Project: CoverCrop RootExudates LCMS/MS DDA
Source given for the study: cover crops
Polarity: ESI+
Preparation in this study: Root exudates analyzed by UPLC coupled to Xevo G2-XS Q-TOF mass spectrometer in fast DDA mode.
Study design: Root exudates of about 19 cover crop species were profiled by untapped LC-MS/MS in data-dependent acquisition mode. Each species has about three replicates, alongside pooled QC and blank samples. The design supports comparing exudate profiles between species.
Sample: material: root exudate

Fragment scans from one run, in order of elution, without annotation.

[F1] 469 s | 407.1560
++++, above 60% of base peak at m/z 361.180.
++, 5-25% at m/z 307.193	308.212	362.170	362.187	389.159	389.178.
+, below 5% at m/z 299.061	337.216	390.180.

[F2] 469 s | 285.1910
++++, above 60% of base peak at m/z 147.118.
++, 5-25% at m/z 119.087	131.085	143.087	145.096	145.106	148.118	157.108	171.084.
+, below 5% at m/z 130.081.

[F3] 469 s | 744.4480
++++, above 60% of base peak at m/z 744.458.
++, 5-25% at m/z 399.194	487.122	567.649.
+, below 5% at m/z 132.109	143.107	439.219	467.239	577.804	721.617.

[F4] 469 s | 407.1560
++++, above 60% of base peak at m/z 361.180.
++, 5-25% at m/z 323.169	362.180	389.168.
+, below 5% at m/z 367.173	371.274	390.182.

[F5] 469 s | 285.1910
++++, above 60% of base peak at m/z 147.118.
++, 5-25% at m/z 95.086	105.071	119.085	131.090	145.100	145.108	158.106	179.092	185.096.

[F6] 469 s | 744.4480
++++, above 60% of base peak at m/z 495.263	587.928	645.020	652.228	726.344	726.439	727.372.
+++, 25-60% at m/z 259.139	381.235	465.211.

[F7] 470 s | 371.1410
++++, above 60% of base peak at m/z 289.117.
++, 5-25% at m/z 121.100	133.105	142.086	210.151	210.166	229.140	277.090	353.171	353.192.

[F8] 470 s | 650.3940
++++, above 60% of base peak at m/z 650.401.
+++, 25-60% at m/z 235.121	263.162	297.187.
++, 5-25% at m/z 103.042	207.124	339.225	405.171	427.290	559.313.

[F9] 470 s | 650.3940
++++, above 60% of base peak at m/z 175.103	297.184	355.200	479.138	531.278	551.119	559.315	616.897	629.345.
+++, 25-60% at m/z 227.108.

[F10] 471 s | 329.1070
++++, above 60% of base peak at m/z 267.173	311.167.
+++, 25-60% at m/z 81.070	123.118	189.098	251.145	265.164	267.189	268.261	268.273.

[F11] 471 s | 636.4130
++++, above 60% of base peak at m/z 133.086	545.331.
+++, 25-60% at m/z 177.110	219.143	636.416.
++, 5-25% at m/z 89.060	175.106	263.164	531.320	601.398.

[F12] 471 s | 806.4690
++++, above 60% of base peak at m/z 313.162	313.174	503.307	806.473.
+++, 25-60% at m/z 177.109	177.119	314.170	331.186	789.451.
++, 5-25% at m/z 463.246.

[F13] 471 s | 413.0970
++++, above 60% of base peak at m/z 289.122	290.115	297.040.
+++, 25-60% at m/z 149.022	189.058	289.107	290.131	291.112	355.087.
++, 5-25% at m/z 298.047.

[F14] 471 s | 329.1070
++++, above 60% of base peak at m/z 81.072	267.173	311.164.
+++, 25-60% at m/z 123.115	267.189	268.176	268.263.
++, 5-25% at m/z 145.100	224.125	265.157.

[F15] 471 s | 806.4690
++++, above 60% of base peak at m/z 806.481.
+++, 25-60% at m/z 177.111	313.176	789.447	790.464	800.782.
++, 5-25% at m/z 133.085	313.160	331.174	739.633.

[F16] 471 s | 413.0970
++++, above 60% of base peak at m/z 149.022	189.058	290.118	297.038	297.053.
+++, 25-60% at m/z 189.050	207.064	289.114	290.136	298.042.

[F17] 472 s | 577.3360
++++, above 60% of base peak at m/z 341.273	355.092	471.339	537.250.
+++, 25-60% at m/z 183.065	193.127	209.112	505.270	533.327	533.695.

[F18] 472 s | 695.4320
++++, above 60% of base peak at m/z 209.137	517.322	524.203	595.330	634.453	655.226.
+++, 25-60% at m/z 279.149	298.167	542.368	574.148.

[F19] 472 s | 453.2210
++++, above 60% of base peak at m/z 289.115.
+++, 25-60% at m/z 292.985.
++, 5-25% at m/z 137.089	211.118	289.136	309.142	369.147	371.116	395.254	422.239.

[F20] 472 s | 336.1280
++++, above 60% of base peak at m/z 174.017.
+++, 25-60% at m/z 135.087	174.028	249.042	293.176	295.131	318.194	328.724.
++, 5-25% at m/z 224.105	293.685.

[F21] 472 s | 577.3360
++++, above 60% of base peak at m/z 505.336	509.241	560.439.
+++, 25-60% at m/z 295.131	364.228	432.279	450.347	459.927	543.261	561.303.

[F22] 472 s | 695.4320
++++, above 60% of base peak at m/z 235.144	306.145	366.200	606.633	659.871.
+++, 25-60% at m/z 367.164	497.177	551.247	565.950	678.207.

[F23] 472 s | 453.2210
++++, above 60% of base peak at m/z 289.112.
+++, 25-60% at m/z 168.078	296.197	336.176	371.116	412.211	413.140	435.280.
++, 5-25% at m/z 147.121	230.118.

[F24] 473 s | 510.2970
++++, above 60% of base peak at m/z 211.114.
+++, 25-60% at m/z 396.254.
++, 5-25% at m/z 212.118	237.129	428.252.
+, below 5% at m/z 336.237	411.226	428.231	429.250.

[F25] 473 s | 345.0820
++++, above 60% of base peak at m/z 263.166.
+++, 25-60% at m/z 262.160.
++, 5-25% at m/z 264.170.
+, below 5% at m/z 248.142.

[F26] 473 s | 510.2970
++++, above 60% of base peak at m/z 211.111.
+++, 25-60% at m/z 396.255.
++, 5-25% at m/z 212.116	237.128	397.256	428.242.
+, below 5% at m/z 411.228	429.244.

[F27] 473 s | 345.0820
++++, above 60% of base peak at m/z 262.159	263.166.
++, 5-25% at m/z 264.172.

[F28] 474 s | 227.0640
++++, above 60% of base peak at m/z 181.089.
+++, 25-60% at m/z 180.081.
++, 5-25% at m/z 166.076	182.091	187.054	198.091	199.094	199.105	209.091	212.075.

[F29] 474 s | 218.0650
++++, above 60% of base peak at m/z 203.079	204.083.
+++, 25-60% at m/z 216.080	216.091.
++, 5-25% at m/z 153.080	161.130	189.064	190.082	191.079	201.041.

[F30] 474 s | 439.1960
++++, above 60% of base peak at m/z 399.198.
+++, 25-60% at m/z 399.211	439.196.
++, 5-25% at m/z 83.089	161.101	213.125	285.105	286.221	296.147	393.252.
